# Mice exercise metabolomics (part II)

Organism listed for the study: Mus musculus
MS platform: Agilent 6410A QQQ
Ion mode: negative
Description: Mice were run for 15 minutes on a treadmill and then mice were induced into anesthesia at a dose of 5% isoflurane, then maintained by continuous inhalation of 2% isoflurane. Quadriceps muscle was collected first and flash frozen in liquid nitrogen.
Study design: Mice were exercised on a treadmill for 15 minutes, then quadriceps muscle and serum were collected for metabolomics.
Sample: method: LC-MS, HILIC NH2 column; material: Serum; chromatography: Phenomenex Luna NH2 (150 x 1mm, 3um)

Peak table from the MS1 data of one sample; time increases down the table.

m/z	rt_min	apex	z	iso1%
192.075	29.82	8.2e2	-	-
209.938	29.84	1.3e3	-	-
297.824	29.84	1.1e3	-	-
253.017	29.84	8.8e2	-	-
265.037	29.84	8.5e2	-	-
544.965	29.84	7.6e2	-	-
261.129	29.84	7.2e2	-	-
221.844	29.84	6.9e2	-	-
744.956	29.85	1.0e3	-	-
174.063	29.87	1.3e3	-	-
256.238	29.89	1.8e3	-	-
248.051	29.89	1.3e3	-	-
326.036	29.89	1.1e3	-	-
211.067	29.89	8.2e2	-	-
364.897	29.89	8.1e2	-	-
115.080	29.90	1.5e3	-	-
129.095	29.90	1.0e3	-	-
219.850	29.90	9.9e2	-	-
230.988	29.90	9.3e2	-	-
155.949	29.90	9.3e2	-	-
262.069	29.90	7.7e2	-	-
235.186	29.92	1.2e3	-	-
727.997	29.92	8.6e2	-	-
329.095	29.92	8.5e2	-	-
356.995	29.92	7.3e2	-	-
330.980	29.94	1.1e3	-	-
130.996	29.95	9.5e2	-	-
214.917	29.95	7.9e2	-	-
197.811	29.97	1.0e3	-	-
133.001	29.99	9.6e2	-	-
250.042	29.99	9.4e2	-	-
136.895	29.99	7.2e2	-	-
233.049	30.02	1.3e3	-	-
199.173	30.02	1.1e3	-	-
121.031	30.04	9.2e2	-	-
121.034	30.05	1.0e3	-	-
116.966	30.07	1.3e3	-	-
274.055	30.07	1.2e3	-	-
285.052	30.07	1.1e3	-	-
234.005	30.07	8.0e2	-	-
444.982	30.09	9.1e2	-	-
327.024	30.09	8.1e2	-	-
225.087	30.09	7.9e2	-	-
212.930	30.09	7.2e2	-	-
332.917	30.10	8.8e2	-	-
211.066	30.10	8.6e2	-	-
326.036	30.12	1.0e3	-	-
257.929	30.12	8.5e2	-	-
230.990	30.14	1.1e3	-	-
190.020	30.14	7.5e2	-	-
310.907	30.14	7.0e2	-	-
195.039	30.15	9.1e2	-	-
186.979	30.15	7.5e2	-	-
380.983	30.15	7.1e2	-	-
209.072	30.19	1.4e3	-	-
345.098	30.19	9.6e2	-	-
594.966	30.19	7.6e2	-	-
259.926	30.19	7.6e2	-	-
330.085	30.19	7.3e2	-	-
958.978	30.20	1.2e3	-	-
262.072	30.20	7.5e2	-	-
255.827	30.22	1.1e3	-	-
880.024	30.22	8.4e2	-	-
265.035	30.22	7.9e2	-	-
430.976	30.22	6.9e2	-	-
297.827	30.24	1.1e3	-	-
280.991	30.24	9.8e2	-	-
235.185	30.25	1.1e3	-	-
209.939	30.27	1.2e3	-	-
198.958	30.27	1.1e3	-	-
293.182	30.27	1.0e3	-	-
274.057	30.29	1.3e3	-	-
129.096	30.29	1.2e3	-	-
253.019	30.30	8.8e2	-	-
234.008	30.30	8.8e2	-	-
327.020	30.30	7.0e2	-	-
268.905	30.32	7.6e2	-	-
272.890	30.34	1.4e3	-	-
233.047	30.34	1.4e3	-	-
330.926	30.34	1.4e3	-	-
330.976	30.34	9.8e2	-	-
644.962	30.34	9.1e2	-	-
175.167	30.34	8.4e2	-	-
276.937	30.34	7.6e2	-	-
248.049	30.35	1.6e3	-	-
271.090	30.35	1.1e3	-	-
130.995	30.35	9.5e2	-	-
174.061	30.35	9.2e2	-	-
265.154	30.37	1.5e3	-	-
444.985	30.37	8.6e2	-	-
257.927	30.39	1.1e3	-	-
211.069	30.39	8.8e2	-	-
494.973	30.39	7.2e2	-	-
281.252	30.39	7.2e2	-	-
233.044	30.40	1.1e3	-	-
316.068	30.40	7.5e2	-	-
272.886	30.42	1.6e3	-	-
487.294	30.42	8.5e2	-	-
198.958	30.42	7.4e2	-	-
256.241	30.44	1.3e3	-	-
197.814	30.44	8.6e2	-	-
235.000	30.44	6.9e2	-	-
292.893	30.45	1.2e3	-	-
174.065	30.45	1.1e3	-	-
285.051	30.45	9.3e2	-	-
195.814	30.45	8.2e2	-	-
209.073	30.47	1.4e3	-	-
155.952	30.47	8.8e2	-	-
214.919	30.49	7.4e2	-	-
133.001	30.49	7.0e2	-	-
234.010	30.50	7.8e2	-	-
173.959	30.52	1.4e3	-	-
705.996	30.52	1.1e3	-	-
197.812	30.52	9.2e2	-	-
292.896	30.52	8.8e2	-	-
141.021	30.54	1.1e3	-	-
130.998	30.54	9.8e2	-	-
195.038	30.54	8.9e2	-	-
250.984	30.54	8.6e2	-	-
230.920	30.54	7.3e2	-	-
219.851	30.57	6.9e2	-	-
209.937	30.59	1.3e3	-	-
257.823	30.59	1.0e3	-	-
286.106	30.60	1.0e3	-	-
225.086	30.60	9.5e2	-	-
330.979	30.60	8.7e2	-	-
341.036	30.60	8.5e2	-	-
186.978	30.60	6.8e2	-	-
232.998	30.62	1.7e3	-	-
297.823	30.62	1.1e3	-	-
214.917	30.62	1.1e3	-	-
364.892	30.62	9.7e2	-	-
265.039	30.62	7.2e2	-	-
177.042	30.64	1.3e3	-	-
235.186	30.64	1.1e3	-	-
257.930	30.64	8.9e2	-	-
196.908	30.64	8.6e2	-	-
380.976	30.64	7.5e2	-	-
325.023	30.65	1.8e3	-	-
280.990	30.65	1.1e3	-	-
259.924	30.65	9.3e2	-	-
649.077	30.65	8.8e2	-	-
192.074	30.65	8.8e2	-	-
234.006	30.65	8.0e2	-	-
297.827	30.69	9.7e2	-	-
594.960	30.69	6.9e2	-	-
227.203	30.72	1.3e3	-	-
129.097	30.74	1.1e3	-	-
233.926	30.75	1.5e3	-	-
263.059	30.75	1.4e3	-	-
274.055	30.75	1.1e3	-	-
285.052	30.75	1.0e3	-	-
116.963	30.75	8.9e2	-	-
175.166	30.75	7.4e2	-	-
330.922	30.77	1.5e3	-	-
116.966	30.77	1.2e3	-	-
287.912	30.77	1.0e3	-	-
185.153	30.79	6.9e2	-	-
280.988	30.82	8.3e2	-	-
212.929	30.82	7.5e2	-	-
233.929	30.84	1.5e3	-	-
141.019	30.84	1.3e3	-	-
170.834	30.84	6.9e2	-	-
275.109	30.85	1.0e3	-	-
503.268	30.85	7.3e2	-	-
345.092	30.87	8.3e2	-	-
126.908	30.87	7.5e2	-	-
199.173	30.89	8.9e2	-	-
257.928	30.89	8.8e2	-	-
265.040	30.89	8.3e2	-	-
225.083	30.90	1.0e3	-	-
250.987	30.92	6.9e2	-	-
326.033	30.94	1.1e3	-	-
272.889	30.94	1.1e3	-	-
332.921	30.94	7.8e2	-	-
299.823	30.94	7.1e2	-	-
727.997	30.95	8.8e2	-	-
327.021	30.95	8.7e2	-	-
265.035	30.95	7.4e2	-	-
280.989	30.97	8.7e2	-	-
281.252	30.97	7.8e2	-	-
968.002	30.97	7.2e2	-	-
233.926	30.99	1.6e3	-	-
196.905	30.99	7.0e2	-	-
209.072	31.00	1.3e3	-	-
271.093	31.00	1.1e3	-	-
253.023	31.00	1.1e3	-	-
694.959	31.04	1.2e3	-	-
225.086	31.04	8.7e2	-	-
156.948	31.04	6.9e2	-	-
250.982	31.05	8.5e2	-	-
180.994	31.05	8.5e2	-	-
130.997	31.07	1.2e3	-	-
265.031	31.07	1.1e3	-	-
234.925	31.09	1.7e3	-	-
130.995	31.09	9.9e2	-	-
225.083	31.09	8.3e2	-	-
241.222	31.10	1.0e3	-	-
195.038	31.10	9.0e2	-	-
174.061	31.10	8.7e2	-	-
